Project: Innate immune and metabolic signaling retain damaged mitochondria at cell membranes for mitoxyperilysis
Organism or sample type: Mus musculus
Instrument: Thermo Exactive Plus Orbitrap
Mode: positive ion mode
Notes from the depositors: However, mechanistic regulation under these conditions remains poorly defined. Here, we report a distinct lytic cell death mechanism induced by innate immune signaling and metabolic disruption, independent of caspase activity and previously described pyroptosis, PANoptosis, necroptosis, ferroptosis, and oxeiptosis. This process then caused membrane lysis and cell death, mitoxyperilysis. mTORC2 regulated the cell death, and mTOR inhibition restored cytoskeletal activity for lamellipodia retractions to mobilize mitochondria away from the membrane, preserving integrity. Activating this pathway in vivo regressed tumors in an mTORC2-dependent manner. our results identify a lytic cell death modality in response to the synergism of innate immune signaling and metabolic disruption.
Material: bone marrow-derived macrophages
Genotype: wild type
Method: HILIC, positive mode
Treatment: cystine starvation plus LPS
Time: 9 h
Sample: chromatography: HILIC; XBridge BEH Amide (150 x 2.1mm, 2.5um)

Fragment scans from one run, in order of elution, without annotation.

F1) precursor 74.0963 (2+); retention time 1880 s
56.0498 ... 5
57.0338 ... 10
74.0964 ... 100

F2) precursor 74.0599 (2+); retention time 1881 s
56.0498 ... 16
57.0338 ... 27
74.0600 ... 100

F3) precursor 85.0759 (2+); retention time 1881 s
51.2133 ... 1
55.0491 ... 1
56.0872 ... 1
57.0701 ... 2
58.0654 ... 21
61.9246 ... 2
62.6761 ... 2
67.0543 ... 9
68.0496 ... 35
68.5655 ... 2
74.1748 ... 1
74.4608 ... 2
85.0760 ... 100
99.8204 ... 2

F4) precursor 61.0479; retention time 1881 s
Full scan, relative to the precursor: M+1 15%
61.0416 ... 17
61.0479 ... 100

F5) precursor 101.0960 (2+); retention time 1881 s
53.0025 ... 8
55.0545 ... 32
56.0498 ... 11
57.0701 ... 100
59.0493 ... 8
59.0606 ... 56
60.0446 ... 14
72.0807 ... 6
84.0443 ... 4
119.0189 ... 63

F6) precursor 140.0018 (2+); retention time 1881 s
56.9650 ... 12
98.9753 ... 100
116.9858 ... 79
134.9963 ... 49
153.0071 ... 5

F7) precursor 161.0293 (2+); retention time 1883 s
87.0440 ... 4
101.0083 ... 14
119.0189 ... 100
137.0295 ... 35
143.0353 ... 8
161.0294 ... 6
179.0400 ... 7

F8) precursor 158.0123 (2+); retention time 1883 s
56.9650 ... 8
98.9752 ... 100
116.9718 ... 26
116.9858 ... 85
134.9963 ... 48
152.9692 ... 10
153.0066 ... 5

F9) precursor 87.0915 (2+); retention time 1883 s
59.0494 ... 3
59.0606 ... 5
70.0651 ... 61
87.0916 ... 100

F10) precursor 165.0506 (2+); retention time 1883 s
69.0335 ... 13
101.0083 ... 14
119.0189 ... 79
124.0243 ... 10
137.0295 ... 28
142.0349 ... 100
160.0454 ... 27

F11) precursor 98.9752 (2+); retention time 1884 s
56.9650 ... 100
57.0450 ... 4
71.0491 ... 4
98.9753 ... 46
116.9858 ... 45

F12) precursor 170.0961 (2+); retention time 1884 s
59.0606 ... 1
68.0494 ... 2
70.0651 ... 5
92.0494 ... 8
93.0572 ... 9
111.0916 ... 29
170.0963 ... 100

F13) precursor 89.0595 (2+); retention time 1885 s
55.0545 ... 4
58.0290 ... 30
61.6738 ... 2
63.7864 ... 2
69.3171 ... 2
70.3375 ... 3
71.0685 ... 3
72.0038 ... 2
72.0444 ... 15
72.0808 ... 40
73.7701 ... 2
74.2433 ... 2
83.1934 ... 3
84.0123 ... 3
84.2508 ... 3
89.0596 ... 100
93.8392 ... 3
96.1663 ... 3

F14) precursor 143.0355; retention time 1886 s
101.0083 ... 16
102.0090 ... 7
119.0189 ... 100
120.0194 ... 33
137.0295 ... 34
138.0300 ... 12
143.0353 ... 24

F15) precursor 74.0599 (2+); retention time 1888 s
56.0498 ... 16
57.0338 ... 26
74.0600 ... 100

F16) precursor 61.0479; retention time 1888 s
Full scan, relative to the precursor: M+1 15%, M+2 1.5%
61.0416 ... 17
61.0479 ... 100

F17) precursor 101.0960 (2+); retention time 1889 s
53.0025 ... 6
55.0545 ... 32
56.0498 ... 10
57.0701 ... 100
59.0606 ... 57
60.0446 ... 14
72.0808 ... 6
84.0443 ... 4
119.0189 ... 61

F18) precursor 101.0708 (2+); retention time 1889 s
53.0025 ... 6
55.0545 ... 34
56.0498 ... 12
57.0701 ... 100
59.0606 ... 59
60.0446 ... 13
72.0808 ... 6
84.0443 ... 7
101.0709 ... 14
119.0189 ... 63

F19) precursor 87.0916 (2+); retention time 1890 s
59.0493 ... 2
59.0606 ... 4
70.0652 ... 60
87.0916 ... 100

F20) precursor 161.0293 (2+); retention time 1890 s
87.0440 ... 5
101.0083 ... 15
119.0189 ... 100
137.0295 ... 32
143.0352 ... 6
161.0296 ... 5
179.0400 ... 6

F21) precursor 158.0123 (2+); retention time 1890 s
56.9650 ... 7
98.9753 ... 100
116.9719 ... 23
116.9858 ... 100
134.9963 ... 51
152.9691 ... 9
153.0068 ... 7

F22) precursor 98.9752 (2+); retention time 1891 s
56.9651 ... 100
57.0450 ... 4
98.9753 ... 47
116.9858 ... 43

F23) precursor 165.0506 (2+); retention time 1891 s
69.0335 ... 15
95.0854 ... 4
101.0083 ... 13
119.0189 ... 81
124.0243 ... 11
137.0296 ... 24
142.0349 ... 100
160.0454 ... 27

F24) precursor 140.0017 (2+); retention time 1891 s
56.9651 ... 11
98.9753 ... 100
116.9859 ... 88
134.9964 ... 44
153.0074 ... 5

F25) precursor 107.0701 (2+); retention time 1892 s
63.0442 ... 5
89.0596 ... 100

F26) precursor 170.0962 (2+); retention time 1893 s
59.0605 ... 2
68.0495 ... 2
70.0652 ... 3
92.0494 ... 8
93.0572 ... 7
111.0916 ... 32
112.0756 ... 1
170.0963 ... 100

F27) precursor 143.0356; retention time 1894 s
101.0083 ... 17
102.0089 ... 7
119.0189 ... 100
120.0194 ... 35
137.0295 ... 32
138.0299 ... 11
143.0353 ... 21

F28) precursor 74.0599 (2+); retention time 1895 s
56.0498 ... 17
57.0338 ... 27
59.0368 ... 1
74.0600 ... 100

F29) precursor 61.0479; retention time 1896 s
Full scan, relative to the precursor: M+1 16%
61.0416 ... 17
61.0479 ... 100

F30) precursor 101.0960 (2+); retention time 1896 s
53.0025 ... 7
55.0546 ... 33
56.0498 ... 11
57.0702 ... 100
59.0494 ... 7
59.0606 ... 58
60.0446 ... 13
72.0808 ... 7
84.0444 ... 4
119.0190 ... 65

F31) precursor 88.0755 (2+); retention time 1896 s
60.0446 ... 2
70.0652 ... 35
71.0492 ... 2
71.0685 ... 2
72.9981 ... 4
88.0757 ... 100

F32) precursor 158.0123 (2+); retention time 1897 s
56.9651 ... 7
98.9753 ... 100
116.9719 ... 21
116.9859 ... 97
134.9964 ... 54
152.9693 ... 11
153.0069 ... 8

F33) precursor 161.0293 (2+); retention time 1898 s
87.0441 ... 5
101.0083 ... 15
119.0190 ... 100
137.0295 ... 30
143.0352 ... 7
161.0296 ... 6
179.0402 ... 6

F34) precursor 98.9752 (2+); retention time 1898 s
56.9650 ... 100
98.9753 ... 46
116.9858 ... 39

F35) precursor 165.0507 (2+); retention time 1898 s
69.0335 ... 15
96.9951 ... 5
101.0083 ... 13
109.1011 ... 4
119.0189 ... 78
124.0244 ... 9
137.0296 ... 27
142.0349 ... 100
160.0455 ... 27

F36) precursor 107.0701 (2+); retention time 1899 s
63.0443 ... 5
79.0542 ... 10
89.0596 ... 100

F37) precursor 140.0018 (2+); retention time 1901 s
56.9651 ... 16
98.9753 ... 100
116.9858 ... 93
134.9964 ... 58
153.0068 ... 8

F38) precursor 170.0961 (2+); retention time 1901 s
59.0606 ... 2
68.0495 ... 2
70.0652 ... 4
92.0494 ... 9
93.0572 ... 8
111.0916 ... 29
170.0964 ... 100

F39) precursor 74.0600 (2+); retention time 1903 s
56.0498 ... 17
57.0338 ... 32
59.0368 ... 1
74.0600 ... 100

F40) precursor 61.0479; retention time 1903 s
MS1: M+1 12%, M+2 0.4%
61.0416 ... 17
61.0479 ... 100
